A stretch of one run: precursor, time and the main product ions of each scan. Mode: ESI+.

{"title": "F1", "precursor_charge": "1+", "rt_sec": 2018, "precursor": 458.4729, "mz_values": [91.0546,170.0720,195.1742,212.2370,246.1026,247.1062,248.1133,296.3297,339.3255,366.4096,402.2292,441.1907,443.1925,458.4722], "intensity_values": [2,1,1,6,11,15,2,1,1,14,1,2,2,100]}

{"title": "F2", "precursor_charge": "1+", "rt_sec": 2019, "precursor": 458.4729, "mz_values": [246.2412,247.1688,339.3977,353.2958,367.4162,373.2468,400.3048,402.4156,403.3292,414.7737,423.4656,440.4230,441.3593,450.0623], "intensity_values": [14,13,9,8,12,18,10,13,11,8,12,30,100,13]}

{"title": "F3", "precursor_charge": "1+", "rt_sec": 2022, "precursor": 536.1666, "mz_values": [149.0451,167.0556,221.0845,223.0637,225.0433,239.0950,281.0515,299.0621,326.9660,341.0182,344.9767,355.0705,359.0291,415.0370], "intensity_values": [48,15,10,10,4,7,56,100,4,7,20,2,15,44]}

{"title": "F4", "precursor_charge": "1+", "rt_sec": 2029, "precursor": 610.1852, "mz_values": [149.0449,167.0554,221.0842,225.0426,239.0948,266.9986,281.0512,285.0096,299.0618,344.9766,355.0699,400.9846,415.0366,418.9954], "intensity_values": [17,5,24,2,16,3,12,27,21,5,100,10,11,7]}

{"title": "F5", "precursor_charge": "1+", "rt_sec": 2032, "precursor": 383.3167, "mz_values": [97.0873,109.1149,111.1163,123.0506,137.0704,193.2195,267.2493,295.2113,323.2545,341.4033,347.3265,355.4363,365.3161,366.2670], "intensity_values": [19,13,12,14,8,6,100,8,27,7,7,6,67,9]}

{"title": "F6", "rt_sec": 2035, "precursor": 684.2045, "mz_values": [149.0448,167.0556,221.0841,225.0427,239.0949,281.0509,285.0096,299.0616,341.0177,355.0696,359.0284,400.9849,418.9956,429.0889], "intensity_values": [35,10,30,31,20,11,27,17,45,42,100,10,5,15]}

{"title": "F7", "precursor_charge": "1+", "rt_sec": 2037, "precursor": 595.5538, "mz_values": [286.2221,409.3069,423.3187,465.4348,519.5294,535.5088,536.4797,537.3813,539.3757,563.7512,577.3215,578.3743,579.5485,586.8451], "intensity_values": [100,5,4,7,39,19,4,18,16,5,39,16,6,5]}

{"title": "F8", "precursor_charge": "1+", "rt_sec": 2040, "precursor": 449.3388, "mz_values": [123.0977,151.0844,181.1342,323.0819,349.2979,389.3938,391.2784,393.2347,405.3553,413.4217,417.3872,431.4089,432.3805,433.2576], "intensity_values": [5,5,4,5,4,29,8,7,4,8,4,100,16,12]}

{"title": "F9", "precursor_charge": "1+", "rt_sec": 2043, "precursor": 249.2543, "mz_values": [118.0747,132.1181,231.2096,232.2217], "intensity_values": [29,100,12,2]}

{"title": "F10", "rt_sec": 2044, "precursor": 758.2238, "mz_values": [149.0450,167.0557,184.0733,221.0842,225.0428,239.0948,281.0512,299.0618,341.0180,355.0702,359.0287,415.0366,429.0894,503.1077], "intensity_values": [29,9,100,21,15,14,39,63,20,34,39,38,21,9]}

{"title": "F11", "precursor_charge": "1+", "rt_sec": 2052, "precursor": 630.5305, "mz_values": [363.3679,431.4822,432.4156,462.4210,475.4919,476.5028,488.4536,517.4832,518.4883,519.4606,544.5754,612.5669,613.5436], "intensity_values": [2,3,6,2,6,9,3,11,100,2,6,6,3]}

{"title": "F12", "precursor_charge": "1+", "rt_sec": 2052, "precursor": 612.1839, "mz_values": [149.0449,167.0556,221.0842,223.0809,239.0950,285.0097,286.0102,287.0067,299.0620,301.0592,355.0700,356.0702,357.0677,402.9828], "intensity_values": [62,23,59,24,35,89,38,67,45,36,60,37,100,31]}

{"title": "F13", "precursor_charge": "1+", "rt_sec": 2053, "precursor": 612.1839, "mz_values": [221.1044,222.0625,281.0209,355.0822,356.1187,357.0865,371.0977,372.2672,373.1429,579.2813,593.5672,594.5488,595.3974], "intensity_values": [4,2,4,57,38,100,3,2,6,9,4,6,12]}

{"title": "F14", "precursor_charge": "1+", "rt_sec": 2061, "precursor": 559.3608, "mz_values": [429.4354,447.3238,464.6712,499.3306,501.4384,502.4426,503.3891,517.4073,522.9167,523.6173,524.4982,540.5840,541.5753,542.4824], "intensity_values": [8,7,7,30,15,10,68,7,8,12,8,10,100,32]}

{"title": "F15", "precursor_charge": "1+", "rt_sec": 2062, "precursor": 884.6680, "mz_values": [227.1728,227.8365,271.2598,359.2780,797.6685,867.8048], "intensity_values": [100,9,7,5,3,10]}

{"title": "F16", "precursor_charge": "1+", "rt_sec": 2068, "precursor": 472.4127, "mz_values": [210.0657,211.0693,212.0818,213.0855,224.0819,225.0862,226.0939,246.1000,247.1104,248.1140,455.1696,456.1679,457.1717,472.4133], "intensity_values": [27,25,53,32,27,24,13,11,21,18,61,12,100,14]}

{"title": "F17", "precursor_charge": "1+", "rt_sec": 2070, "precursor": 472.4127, "mz_values": [212.1425,213.1754,225.1709,248.1458,387.2651,395.3307,412.1550,414.4383,417.4002,431.2967,437.4715,454.3484,455.3557,457.2653], "intensity_values": [20,14,10,17,31,13,18,10,37,10,13,67,100,32]}

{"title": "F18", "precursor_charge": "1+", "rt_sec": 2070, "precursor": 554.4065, "mz_values": [98.0736,106.9003,109.1018,277.0003,296.3310,297.3347,453.3843,462.4240,493.2708,535.6034], "intensity_values": [8,12,13,7,74,100,98,11,9,41]}

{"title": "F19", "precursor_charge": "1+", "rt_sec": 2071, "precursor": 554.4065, "mz_values": [453.4737,467.3201,469.2112,480.4168,491.3202,494.4466,495.3053,496.4273,499.4509,518.7127,519.5052,535.6812,536.4505,537.3865], "intensity_values": [32,9,17,8,7,11,12,28,8,11,23,18,54,100]}

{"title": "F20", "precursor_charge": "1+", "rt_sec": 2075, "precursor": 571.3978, "mz_values": [286.2936,371.2651,372.2548,487.3657,495.0915,497.4360,511.4035,513.4423,515.4319,552.8088,553.4794,554.4279,562.9901,563.6687], "intensity_values": [16,20,12,11,11,19,26,20,13,25,100,71,51,24]}

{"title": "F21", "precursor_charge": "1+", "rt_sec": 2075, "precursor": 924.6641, "mz_values": [111.0442,171.1380,199.1692,227.2006,255.2317,283.2635], "intensity_values": [3,16,2,100,3,16]}

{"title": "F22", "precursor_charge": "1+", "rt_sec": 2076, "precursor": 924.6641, "mz_values": [227.1165,227.9501,283.2542,839.8794,862.4359,864.6454,906.8079,907.7544], "intensity_values": [100,3,32,3,2,2,4,21]}

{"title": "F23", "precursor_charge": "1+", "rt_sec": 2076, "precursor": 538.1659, "mz_values": [104.1071,149.0450,151.0415,167.0555,221.0845,281.0514,282.0518,283.0484,299.0619,300.0627,301.0590,346.9742,361.0261,417.0348], "intensity_values": [28,83,21,25,13,46,22,53,80,37,100,33,19,66]}

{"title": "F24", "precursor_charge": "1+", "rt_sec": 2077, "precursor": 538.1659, "mz_values": [281.0236,282.0663,283.0119,505.1490,519.8797,521.1254,522.0466], "intensity_values": [8,4,11,36,5,100,2]}

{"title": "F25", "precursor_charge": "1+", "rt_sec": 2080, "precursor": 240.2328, "mz_values": [141.0690,155.1166,164.1526,180.2057,181.1453,181.8936,184.1058,194.1774,198.1942,204.2101,222.2574,223.2452], "intensity_values": [5,5,15,7,100,4,2,5,3,4,30,18]}

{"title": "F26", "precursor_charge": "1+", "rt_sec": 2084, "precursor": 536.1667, "mz_values": [149.0451,167.0557,221.0845,223.0638,225.0429,239.0952,281.0516,299.0622,326.9664,341.0182,344.9769,359.0291,415.0371,503.1084], "intensity_values": [50,15,10,10,3,7,56,100,4,8,21,16,44,3]}

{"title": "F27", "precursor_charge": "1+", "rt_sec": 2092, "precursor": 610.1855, "mz_values": [149.0451,167.0556,221.0844,239.0950,266.9990,281.0515,285.0099,299.0620,344.9771,355.0704,373.0811,400.9853,415.0370,418.9959], "intensity_values": [15,5,25,16,3,12,29,22,4,100,2,11,9,7]}

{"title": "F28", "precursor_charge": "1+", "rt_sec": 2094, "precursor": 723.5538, "mz_values": [133.0861,184.0731,211.0943,227.2000,291.2309,435.2367,505.3478,535.3975,577.5096,597.8750,603.5333,629.5232,674.2711,691.4758], "intensity_values": [8,6,4,7,4,4,8,7,4,3,6,12,3,100]}

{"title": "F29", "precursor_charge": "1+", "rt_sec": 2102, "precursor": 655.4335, "mz_values": [525.1946,542.9656,543.6317,570.0969,581.4005,593.4763,595.4426,597.4729,599.3341,619.5685,623.5803,637.4138,638.4651,644.0664], "intensity_values": [16,13,15,30,18,17,58,98,90,28,24,100,39,22]}

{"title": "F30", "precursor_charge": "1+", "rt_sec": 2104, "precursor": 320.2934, "mz_values": [154.1786,156.1349,210.0459,217.2251,221.9723,235.2719,244.2691,259.2000,276.1353,277.2036,292.3113,295.6853,302.2921,303.2835], "intensity_values": [11,12,10,9,45,17,11,17,15,13,18,21,74,100]}

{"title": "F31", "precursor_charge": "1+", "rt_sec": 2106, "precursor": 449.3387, "mz_values": [282.3134,335.2991,349.4241,361.4115,364.2323,373.4359,389.3497,391.3662,393.1401,413.3226,417.4910,431.3986,432.3947,433.1389], "intensity_values": [5,6,5,5,4,4,15,6,9,8,5,100,16,7]}

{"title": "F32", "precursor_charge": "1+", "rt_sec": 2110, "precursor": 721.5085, "mz_values": [184.0733,185.0760,192.9661,194.0690,215.2548,266.7401,281.0714,293.0509,436.7346,586.2604,643.6699,643.7939,701.4232], "intensity_values": [100,10,6,6,6,6,6,6,7,7,8,6,7]}

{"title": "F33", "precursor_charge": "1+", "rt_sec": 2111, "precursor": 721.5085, "mz_values": [184.1526,529.5077,571.5643,606.6706,643.6608,645.5410,647.5155,658.8149,661.6396,662.8265,663.7048,703.7668,704.6860,705.5823], "intensity_values": [11,16,17,19,11,11,15,13,41,19,11,100,25,14]}

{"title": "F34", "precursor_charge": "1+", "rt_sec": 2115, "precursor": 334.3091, "mz_values": [123.1539,157.1115,169.0840,191.0549,233.2329,249.0139,274.3398,277.0558,281.2589,285.8637,289.0832,299.2938,316.2104,317.2307], "intensity_values": [10,14,17,12,8,11,9,8,7,8,11,17,100,65]}

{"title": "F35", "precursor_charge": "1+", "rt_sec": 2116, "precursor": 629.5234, "mz_values": [363.2745,431.3371,461.3351,475.3994,487.3994,500.4061,517.3976,543.4618,557.4776,614.4993,629.5223], "intensity_values": [2,21,3,7,3,1,40,8,1,2,100]}

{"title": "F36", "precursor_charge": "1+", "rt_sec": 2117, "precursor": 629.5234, "mz_values": [364.3602,431.4477,461.4679,475.5487,487.5225,517.4886,518.2309,543.5681], "intensity_values": [3,20,5,4,8,100,6,14]}

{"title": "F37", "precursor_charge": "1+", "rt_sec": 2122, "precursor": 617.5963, "mz_values": [227.2095,255.3226,335.3511,487.5087,533.4038,545.2526,557.3676,559.3229,571.4730,581.6987,599.5529,600.4788,601.7168,609.6468], "intensity_values": [45,40,12,17,17,28,34,36,14,15,79,100,13,20]}

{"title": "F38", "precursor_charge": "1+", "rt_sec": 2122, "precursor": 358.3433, "mz_values": [97.0489,106.9031,116.0530,131.8324,173.9825,226.8828,229.9729,239.9683,254.1017,288.0084,296.3312,298.3115,337.6823,340.3567], "intensity_values": [2,3,100,2,2,2,44,5,2,4,64,14,2,6]}

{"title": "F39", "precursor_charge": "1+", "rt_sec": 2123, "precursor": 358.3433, "mz_values": [225.1589,246.2156,298.3681,299.3037,315.2327,323.2688,340.3469,341.2457], "intensity_values": [2,2,100,3,3,4,29,23]}

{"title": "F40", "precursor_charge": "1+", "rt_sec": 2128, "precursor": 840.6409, "mz_values": [227.1639,227.9327,271.2188,359.2509,655.7471,822.6696,823.7347], "intensity_values": [100,4,3,4,10,3,5]}

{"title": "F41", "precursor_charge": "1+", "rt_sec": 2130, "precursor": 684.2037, "mz_values": [149.0449,167.0555,221.0843,223.0635,225.0429,239.0948,281.0512,285.0096,299.0617,341.0179,355.0701,359.0287,400.9848,418.9956], "intensity_values": [45,15,33,7,44,24,12,42,23,41,24,100,13,9]}

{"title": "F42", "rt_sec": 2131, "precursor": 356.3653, "mz_values": [104.0342,109.1022,268.0013,285.0093,286.0104,287.0065,295.2989,300.3257,310.3109,310.3455,326.3418,328.3571,338.3419,339.3247], "intensity_values": [8,3,4,16,30,17,7,15,6,8,7,6,100,12]}

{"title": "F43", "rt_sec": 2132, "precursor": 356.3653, "mz_values": [104.1324,225.1317,266.9968,268.0602,269.0668,283.1216,295.2771,296.1769,310.3794,321.4008,328.3371,338.3849,339.2907,340.2223], "intensity_values": [3,2,4,4,3,2,3,5,6,5,5,100,30,4]}

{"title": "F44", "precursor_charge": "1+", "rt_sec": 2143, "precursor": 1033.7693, "mz_values": [837.3832,912.7091,948.7518,951.9703,954.4117,975.5590,980.9158,997.8298,999.0175,1001.9204,1015.8479,1016.7612,1018.6361,1033.7843], "intensity_values": [19,19,54,23,16,27,16,100,27,21,20,39,17,97]}

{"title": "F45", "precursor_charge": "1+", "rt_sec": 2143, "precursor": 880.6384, "mz_values": [111.0441,171.1380,199.1691,227.2007,255.2321,283.2635], "intensity_values": [3,11,3,100,3,12]}

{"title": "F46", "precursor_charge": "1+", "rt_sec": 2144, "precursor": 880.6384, "mz_values": [227.1430,227.8701,255.2376,283.2424,359.3044,569.6233,793.7230,822.0206,862.7755,863.7272], "intensity_values": [100,6,5,19,2,2,9,3,10,18]}

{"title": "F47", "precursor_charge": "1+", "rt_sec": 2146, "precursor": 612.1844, "mz_values": [149.0449,221.0841,223.0806,239.0946,285.0096,286.0099,287.0067,299.0619,301.0590,355.0697,356.0703,357.0677,402.9825,417.0353], "intensity_values": [31,33,14,22,35,15,28,23,20,64,38,100,16,12]}

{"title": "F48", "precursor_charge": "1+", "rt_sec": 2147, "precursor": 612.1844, "mz_values": [221.1575,223.1311,281.1172,282.1494,283.0429,355.0703,356.1164,357.0776,373.2093,552.4257,579.3029,593.5348,594.5061,595.3304], "intensity_values": [5,3,3,4,5,56,35,100,6,5,9,5,10,11]}

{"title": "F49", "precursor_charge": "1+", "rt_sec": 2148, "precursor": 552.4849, "mz_values": [534.7687,535.5086], "intensity_values": [9,100]}

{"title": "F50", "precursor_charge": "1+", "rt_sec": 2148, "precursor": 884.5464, "mz_values": [105.0522,133.0851,171.1379,174.1183,184.0726,227.2005,232.2684,255.2310,283.2633,409.9716,521.9751,550.8792,797.5071,870.5336], "intensity_values": [4,4,98,3,10,75,3,5,100,4,3,4,14,4]}

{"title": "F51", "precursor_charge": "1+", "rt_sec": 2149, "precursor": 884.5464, "mz_values": [227.2298,283.2440,327.3130,359.2056,437.2090,609.4503,668.6639,783.6670,797.6965,799.6733,825.8770,826.8440,866.6638,867.6257], "intensity_values": [34,100,10,9,13,10,9,11,65,10,10,30,66,26]}

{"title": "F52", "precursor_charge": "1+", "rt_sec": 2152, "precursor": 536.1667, "mz_values": [149.0451,167.0555,221.0845,223.0638,225.0431,239.0950,281.0515,299.0621,326.9656,341.0182,344.9768,359.0290,415.0371,503.1081], "intensity_values": [50,15,11,10,4,7,57,100,5,8,20,16,44,3]}

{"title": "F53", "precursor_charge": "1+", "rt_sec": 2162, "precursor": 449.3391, "mz_values": [165.1708,309.2439,311.1252,353.2979,371.2809,389.3191,391.3915,392.8564,403.4243,413.4561,417.4173,431.4192,432.4361,433.2065], "intensity_values": [4,4,4,4,12,13,11,7,5,9,6,100,11,8]}

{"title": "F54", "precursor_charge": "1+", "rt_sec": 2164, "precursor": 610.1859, "mz_values": [149.0450,221.0844,222.0851,239.0950,240.0955,281.0515,282.0514,285.0099,286.0099,299.0620,300.0625,355.0703,356.0706,401.9852], "intensity_values": [53,49,27,31,19,22,20,90,68,44,37,72,100,27]}

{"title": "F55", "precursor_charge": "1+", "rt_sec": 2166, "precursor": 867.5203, "mz_values": [283.3467,293.2272,311.3683,385.3154,483.3693,506.3203,695.6877,723.2731,769.5647,782.6772,793.7100,811.6670,849.6718,850.7643], "intensity_values": [8,7,7,100,18,7,28,7,9,52,9,7,69,11]}

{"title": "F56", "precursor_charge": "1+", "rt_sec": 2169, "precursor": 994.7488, "mz_values": [277.2773,278.2067,295.2889,296.3000,509.2746,516.5118,536.5294,628.5704,629.6731,645.5269,646.5562,647.7083,976.8728,977.8303], "intensity_values": [32,43,41,41,30,32,39,76,69,31,99,100,36,53]}

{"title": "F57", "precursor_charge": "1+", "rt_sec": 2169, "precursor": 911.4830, "mz_values": [124.9374,176.9925,198.9746,227.2003,373.2114,509.2044,527.2145,561.2595,583.2415,911.4811], "intensity_values": [1,2,1,1,2,27,18,1,3,100]}

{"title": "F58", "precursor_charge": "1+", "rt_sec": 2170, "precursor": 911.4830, "mz_values": [509.2849,510.2727,527.4670,893.6206], "intensity_values": [100,27,4,5]}

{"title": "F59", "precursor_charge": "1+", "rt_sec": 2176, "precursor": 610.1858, "mz_values": [149.0451,167.0556,221.0845,225.0430,239.0952,266.9992,281.0516,285.0101,299.0623,344.9769,355.0706,400.9854,415.0373,418.9962], "intensity_values": [15,5,26,2,17,3,13,28,23,5,100,11,10,8]}

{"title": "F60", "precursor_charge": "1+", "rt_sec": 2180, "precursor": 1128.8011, "mz_values": [227.2539,255.2550,387.3859,497.5593,531.5771,559.4357,663.6910,808.8127,885.7477,929.7906,1017.5343,1042.7917,1110.6144,1111.9143], "intensity_values": [15,100,2,3,4,3,4,2,3,5,4,4,4,48]}

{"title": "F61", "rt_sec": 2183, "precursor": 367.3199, "mz_values": [109.0816,111.0984,123.1571,149.1264,191.1636,279.2464,283.2380,307.2458,309.2482,311.2622,331.3614,339.3611,349.3002,350.2775], "intensity_values": [6,5,8,8,11,6,8,7,9,10,36,5,100,6]}

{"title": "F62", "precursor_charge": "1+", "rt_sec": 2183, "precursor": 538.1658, "mz_values": [149.0449,151.0415,167.0555,281.0512,282.0515,283.0486,299.0617,300.0623,301.0589,346.9742,361.0261,415.0355,416.0372,417.0348], "intensity_values": [78,24,26,46,23,53,82,38,100,28,20,11,12,75]}

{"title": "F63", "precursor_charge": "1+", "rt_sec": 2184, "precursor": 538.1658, "mz_values": [281.1352,282.1205,283.1226,504.5784,505.2391,519.5280,521.1494,521.7823], "intensity_values": [8,4,9,2,34,3,100,4]}

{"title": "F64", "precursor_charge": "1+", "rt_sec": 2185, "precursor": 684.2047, "mz_values": [149.0451,167.0557,221.0845,225.0430,239.0949,281.0513,285.0101,299.0621,341.0182,355.0703,359.0290,400.9850,418.9955,429.0892], "intensity_values": [28,8,32,28,19,10,19,16,50,61,100,9,8,35]}

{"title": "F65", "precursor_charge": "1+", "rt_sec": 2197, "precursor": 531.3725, "mz_values": [221.1953,369.0520,377.6703,391.4334,419.0545,455.3838,457.2434,471.3994,473.4672,475.4147,495.6878,496.5295,513.3853,514.3627], "intensity_values": [16,6,7,6,8,9,11,19,34,35,10,9,100,19]}

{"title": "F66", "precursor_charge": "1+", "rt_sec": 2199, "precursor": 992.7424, "mz_values": [277.1960,295.2143,333.2612,351.2681,369.3313,515.4932,517.5450,533.5369,535.4730,553.5007,561.5300,627.5675,645.5563,975.8237], "intensity_values": [42,41,19,35,17,24,24,26,29,19,18,81,100,30]}

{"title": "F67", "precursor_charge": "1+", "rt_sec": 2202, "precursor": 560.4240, "mz_values": [442.5158,473.4282,475.3601,500.3789,502.5192,504.4828,507.4215,515.6726,516.5463,525.2089,528.2939,541.6340,542.5116,543.4223], "intensity_values": [9,78,21,20,19,16,8,12,9,28,12,45,100,80]}

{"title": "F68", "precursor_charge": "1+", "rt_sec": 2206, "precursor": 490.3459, "mz_values": [159.9841,177.1001,194.9176,207.7712,228.1993,262.0103,305.1209,350.1993,441.0779,472.4178], "intensity_values": [69,68,84,64,60,69,81,75,61,100]}

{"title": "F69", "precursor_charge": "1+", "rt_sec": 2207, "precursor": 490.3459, "mz_values": [123.1552,401.4358,405.3236,430.4129,431.2548,432.4029,433.4006,448.4480,455.2683,462.5355,471.6966,472.5415,473.3734,481.7277], "intensity_values": [11,16,13,23,13,19,14,11,14,10,21,100,96,26]}

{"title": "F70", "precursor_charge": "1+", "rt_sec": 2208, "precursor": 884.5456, "mz_values": [227.2344,551.4728,699.6290,754.5336,780.6527,797.7041,798.8135,799.7255,809.0389,824.6049,852.9476,861.8052,866.8899,867.8947], "intensity_values": [20,24,28,21,18,78,28,42,25,35,19,21,100,23]}

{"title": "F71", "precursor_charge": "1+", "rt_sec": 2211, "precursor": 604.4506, "mz_values": [132.0683,390.0493,472.3989,519.3276,540.3192,543.5471,544.5456,545.5801,546.4550,559.3548,568.7700,572.5268,586.5765,587.4962], "intensity_values": [90,8,9,9,10,26,25,29,11,11,17,19,100,80]}

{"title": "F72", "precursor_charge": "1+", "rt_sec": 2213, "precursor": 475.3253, "mz_values": [109.1016,123.1168,306.1336,307.1365,361.1914,362.1967,363.1994,418.2596,419.2621,475.3249], "intensity_values": [2,2,8,6,13,71,100,17,51,11]}

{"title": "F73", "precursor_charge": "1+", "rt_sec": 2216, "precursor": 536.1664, "mz_values": [149.0450,167.0555,221.0842,223.0636,225.0428,239.0948,281.0513,299.0619,326.9659,341.0179,344.9765,359.0289,415.0367,503.1069], "intensity_values": [49,15,10,10,3,6,56,100,4,8,21,17,44,3]}

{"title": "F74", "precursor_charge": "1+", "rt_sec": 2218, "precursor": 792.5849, "mz_values": [199.1837,227.2025,227.9232,255.2495,487.3992,607.6846,774.7644,775.6471], "intensity_values": [3,100,4,9,5,6,10,40]}

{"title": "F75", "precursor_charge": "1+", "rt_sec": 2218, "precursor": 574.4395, "mz_values": [101.0598,102.0917,102.1279,199.1690,220.1338,227.2007,255.2314,256.2350,257.2470,283.2643,301.1661,311.2947,361.1905,417.2577], "intensity_values": [7,2,100,5,3,9,8,2,2,5,2,23,2,2]}

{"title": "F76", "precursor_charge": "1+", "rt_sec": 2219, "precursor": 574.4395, "mz_values": [256.2065,301.2844,311.3315,473.3872,489.2054,497.5153,514.3596,515.4135,516.4155,518.4870,538.4114,555.7704,556.5674,557.4645], "intensity_values": [9,27,100,42,11,18,10,10,51,11,9,16,58,85]}

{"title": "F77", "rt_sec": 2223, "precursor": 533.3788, "mz_values": [343.2107,403.3877,445.4899,459.3896,473.4714,474.3489,475.3959,488.9987,497.4086,501.5252,514.7921,515.4775,516.4257,524.7791], "intensity_values": [6,4,7,11,61,100,14,6,5,8,4,46,18,4]}

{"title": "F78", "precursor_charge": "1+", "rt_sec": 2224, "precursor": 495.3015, "mz_values": [226.1234,407.4834,421.3167,435.3862,437.2798,439.2607,453.5198,459.4491,462.3358,463.4501,477.4415,478.4459], "intensity_values": [11,8,7,23,13,26,15,12,8,22,100,22]}

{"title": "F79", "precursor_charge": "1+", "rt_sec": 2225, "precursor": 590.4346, "mz_values": [440.5359,447.6679,478.3957,505.3481,529.8708,530.6143,532.4647,544.6160,555.4940,558.6991,572.5477,573.5308,574.5203,582.1573], "intensity_values": [3,7,4,7,4,5,3,6,5,5,34,100,7,5]}

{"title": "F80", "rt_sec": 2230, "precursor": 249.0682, "mz_values": [118.1068,132.1318,231.2188], "intensity_values": [23,100,18]}

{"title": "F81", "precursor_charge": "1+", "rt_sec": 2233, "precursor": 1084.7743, "mz_values": [227.1763,255.2176,256.2766,271.1932,299.3218,331.2159,359.3772,387.3437,515.3434,541.5208,559.5242,841.6832,1066.8016,1067.9125], "intensity_values": [44,100,4,3,7,3,6,4,3,3,3,4,3,21]}

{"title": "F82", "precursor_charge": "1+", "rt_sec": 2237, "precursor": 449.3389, "mz_values": [178.9760,307.2530,309.3701,361.2454,365.4191,377.3856,388.8776,391.2645,393.2337,403.4617,417.5143,431.4436,432.4472,433.2914], "intensity_values": [4,5,4,7,4,4,5,12,5,6,4,100,11,10]}

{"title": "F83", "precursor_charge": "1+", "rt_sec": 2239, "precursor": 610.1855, "mz_values": [149.0450,167.0556,221.0844,225.0430,239.0949,266.9987,281.0514,285.0099,299.0620,344.9767,355.0702,400.9852,415.0370,418.9958], "intensity_values": [15,5,24,2,17,3,13,27,21,5,100,11,10,7]}

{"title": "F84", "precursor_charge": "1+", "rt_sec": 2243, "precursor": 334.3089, "mz_values": [95.0855,97.0649,101.0247,109.0633,109.1017,113.0604,127.0732,199.9395,251.8680,256.2319,272.0883,316.1905,316.2300,334.3090], "intensity_values": [5,6,4,4,5,6,4,4,4,3,4,5,4,100]}

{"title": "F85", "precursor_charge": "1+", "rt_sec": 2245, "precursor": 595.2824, "mz_values": [322.0555,509.5992,521.4713,535.6622,537.5988,541.3904,559.6215,563.4724,576.5018,577.6191,578.3291,579.3414], "intensity_values": [25,2,2,5,3,2,2,2,7,30,100,2]}

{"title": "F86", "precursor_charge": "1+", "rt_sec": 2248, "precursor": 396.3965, "mz_values": [282.2687,310.3746,323.3356,324.3173,336.2567,337.2974,338.4067,339.4061,350.4311,354.4333,360.4002,364.3645,378.4167,379.4099], "intensity_values": [6,5,6,5,6,13,9,7,8,11,9,6,100,29]}

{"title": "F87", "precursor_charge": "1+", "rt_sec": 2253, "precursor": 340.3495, "mz_values": [199.2470,200.2422,228.2435,256.2946,269.2865,270.3356,304.3695,305.3726,322.3790,323.3902], "intensity_values": [3,2,2,2,3,3,38,48,61,100]}

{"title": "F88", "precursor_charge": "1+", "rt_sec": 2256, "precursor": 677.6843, "mz_values": [304.3094,321.3870,323.3884,338.3409,339.3612,340.3553,659.6627], "intensity_values": [3,2,3,54,100,58,6]}

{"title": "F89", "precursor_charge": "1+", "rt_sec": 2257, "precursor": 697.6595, "mz_values": [311.3779,360.2495,361.2566,369.2242,455.4161,599.6735,600.8042,623.4124,637.3179,639.5254,661.5516,666.5737,679.5089,680.6417], "intensity_values": [20,44,27,29,19,85,37,22,48,26,20,21,77,100]}

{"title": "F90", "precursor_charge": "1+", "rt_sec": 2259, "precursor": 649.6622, "mz_values": [184.0370,312.3210,313.2423,321.2865,338.3501,517.3987,519.4000,561.4249,589.5184,591.6023,593.4004,605.5031,631.5259,632.5054], "intensity_values": [3,33,4,5,100,3,5,3,5,6,6,4,27,9]}

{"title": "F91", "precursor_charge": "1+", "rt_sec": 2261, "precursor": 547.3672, "mz_values": [210.2051,227.2666,459.3810,487.4382,489.4609,491.5044,503.4966,511.4693,512.4649,515.5491,528.6713,529.5610,530.5546,538.3535], "intensity_values": [44,17,12,22,20,20,9,14,19,9,16,100,88,11]}

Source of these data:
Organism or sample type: Homo sapiens
Instrument: LTQ Orbitrap Velos
Study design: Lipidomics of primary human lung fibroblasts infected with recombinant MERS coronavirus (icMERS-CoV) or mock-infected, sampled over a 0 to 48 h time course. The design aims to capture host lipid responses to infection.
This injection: material: primary lung fibroblasts; method: lipidomics LC-MS/MS, HSST3 column, positive mode; time: 0 h; treatment: icMERS-CoV infection
Project: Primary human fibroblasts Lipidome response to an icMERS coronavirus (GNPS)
